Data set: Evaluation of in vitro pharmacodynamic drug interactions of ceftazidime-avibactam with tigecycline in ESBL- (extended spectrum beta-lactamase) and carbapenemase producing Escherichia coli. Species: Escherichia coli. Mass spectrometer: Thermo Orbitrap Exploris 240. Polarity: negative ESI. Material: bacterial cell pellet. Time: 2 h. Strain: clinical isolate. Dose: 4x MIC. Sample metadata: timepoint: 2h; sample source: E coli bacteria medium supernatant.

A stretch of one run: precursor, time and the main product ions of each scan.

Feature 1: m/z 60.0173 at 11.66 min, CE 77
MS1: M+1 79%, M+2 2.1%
high (> 50 %): 60.0173.

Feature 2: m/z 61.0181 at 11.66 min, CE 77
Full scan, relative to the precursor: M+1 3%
high (> 50 %): 61.0181. low (≤ 10 %): 59.9772.

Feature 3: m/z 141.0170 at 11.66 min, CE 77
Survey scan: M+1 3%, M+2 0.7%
high (> 50 %): 60.0174	59.0140. mid (10–50 %): 73.3009	70.0331	62.1257	57.3430	53.5044	47.1135.

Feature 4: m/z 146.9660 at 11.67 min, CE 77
high (> 50 %): 61.9884.

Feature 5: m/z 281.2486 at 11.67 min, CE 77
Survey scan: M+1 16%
high (> 50 %): 281.2488.

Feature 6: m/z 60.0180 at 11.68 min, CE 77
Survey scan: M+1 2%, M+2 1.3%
high (> 50 %): 60.0173.

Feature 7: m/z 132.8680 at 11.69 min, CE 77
high (> 50 %): 132.8680. mid (10–50 %): 115.0041. low (≤ 10 %): 126.9282	97.9314	71.0140.

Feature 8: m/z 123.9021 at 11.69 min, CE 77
high (> 50 %): 123.9025. low (≤ 10 %): 108.7869	77.5985	43.2052.

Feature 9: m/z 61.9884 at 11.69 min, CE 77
high (> 50 %): 61.9884. low (≤ 10 %): 45.9935.

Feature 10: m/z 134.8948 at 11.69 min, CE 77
high (> 50 %): 134.8949. mid (10–50 %): 99.9259.

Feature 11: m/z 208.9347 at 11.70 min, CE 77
high (> 50 %): 170.9378	156.2741	47.6536.

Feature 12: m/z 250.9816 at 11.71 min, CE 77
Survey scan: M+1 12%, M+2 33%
high (> 50 %): 212.5118	120.6423	86.4073	73.6523	68.9291	67.3556.

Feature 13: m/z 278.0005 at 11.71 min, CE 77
high (> 50 %): 275.5631	231.0134	141.6633	100.4006	65.5260.

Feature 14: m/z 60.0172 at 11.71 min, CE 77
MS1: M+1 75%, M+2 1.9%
high (> 50 %): 60.0173.

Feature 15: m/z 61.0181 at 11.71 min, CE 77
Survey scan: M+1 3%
high (> 50 %): 61.0181.

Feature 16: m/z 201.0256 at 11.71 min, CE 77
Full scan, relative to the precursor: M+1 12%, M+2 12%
high (> 50 %): 59.0139. low (≤ 10 %): 157.0360	98.6784.

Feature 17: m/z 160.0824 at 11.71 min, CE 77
high (> 50 %): 160.0827	98.0627. mid (10–50 %): 147.9990	146.9392	117.9296.

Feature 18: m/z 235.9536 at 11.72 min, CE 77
high (> 50 %): 59.0138. mid (10–50 %): 210.2384	120.3122	81.1945	71.0872	70.5942	56.5815.

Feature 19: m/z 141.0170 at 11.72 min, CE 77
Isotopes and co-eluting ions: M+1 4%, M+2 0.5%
high (> 50 %): 59.0139.

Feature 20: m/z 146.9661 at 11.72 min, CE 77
high (> 50 %): 61.9884. low (≤ 10 %): 45.9935.

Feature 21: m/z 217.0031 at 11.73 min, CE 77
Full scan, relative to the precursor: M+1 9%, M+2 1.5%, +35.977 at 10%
high (> 50 %): 59.0139. mid (10–50 %): 174.9924. low (≤ 10 %): 217.0030	101.0316.

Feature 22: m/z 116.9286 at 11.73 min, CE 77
high (> 50 %): 116.9287. mid (10–50 %): 99.9260. low (≤ 10 %): 73.0295	57.4801	49.7580.

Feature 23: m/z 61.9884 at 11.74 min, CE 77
high (> 50 %): 61.9885. low (≤ 10 %): 45.9935.

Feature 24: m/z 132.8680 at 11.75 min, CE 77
high (> 50 %): 132.8680. mid (10–50 %): 115.0038. low (≤ 10 %): 71.0143.

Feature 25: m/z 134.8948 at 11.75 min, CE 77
high (> 50 %): 134.8949. mid (10–50 %): 99.9259.

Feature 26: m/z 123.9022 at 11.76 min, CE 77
high (> 50 %): 123.9024. low (≤ 10 %): 98.3955	94.0302	85.3568	82.1585	63.3161	47.3145	43.1926.

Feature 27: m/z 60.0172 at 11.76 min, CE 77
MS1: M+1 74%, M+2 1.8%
high (> 50 %): 60.0173. low (≤ 10 %): 59.0140.

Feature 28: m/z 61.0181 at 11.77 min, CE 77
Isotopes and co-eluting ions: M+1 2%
high (> 50 %): 61.0181. low (≤ 10 %): 42.9699.

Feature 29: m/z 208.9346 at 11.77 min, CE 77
high (> 50 %): 167.7145	166.4140	100.8828	88.0820.

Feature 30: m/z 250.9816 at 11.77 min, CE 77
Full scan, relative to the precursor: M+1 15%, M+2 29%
high (> 50 %): 225.7582	81.4664	70.2779	56.1635	51.6408.

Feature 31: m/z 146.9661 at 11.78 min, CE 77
high (> 50 %): 61.9885. low (≤ 10 %): 45.9934.

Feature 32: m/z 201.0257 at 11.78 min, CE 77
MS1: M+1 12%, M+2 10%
high (> 50 %): 59.0139. mid (10–50 %): 201.0263. low (≤ 10 %): 157.0357	49.9122.

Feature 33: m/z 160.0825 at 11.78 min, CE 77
high (> 50 %): 160.0831	98.0624. mid (10–50 %): 143.0565	131.0285.

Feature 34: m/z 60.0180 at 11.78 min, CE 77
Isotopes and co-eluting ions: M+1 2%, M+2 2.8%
high (> 50 %): 60.0173.

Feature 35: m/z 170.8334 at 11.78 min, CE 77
high (> 50 %): 170.8333	96.1506	57.3954. mid (10–50 %): 161.2144	42.5644	41.7523	40.9861.

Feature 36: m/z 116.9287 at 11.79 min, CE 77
high (> 50 %): 116.9287. mid (10–50 %): 99.9259. low (≤ 10 %): 73.0297	41.9505.

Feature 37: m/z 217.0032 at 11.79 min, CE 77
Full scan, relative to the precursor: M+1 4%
high (> 50 %): 59.0139. mid (10–50 %): 174.9927. low (≤ 10 %): 217.0035	213.4733	96.1953.

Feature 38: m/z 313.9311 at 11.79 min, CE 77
high (> 50 %): 61.9885. mid (10–50 %): 196.4709	107.1107	90.9353.

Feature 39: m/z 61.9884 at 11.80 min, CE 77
high (> 50 %): 61.9884. low (≤ 10 %): 45.9935.

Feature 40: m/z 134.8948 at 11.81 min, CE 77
high (> 50 %): 134.8949. mid (10–50 %): 99.9258.
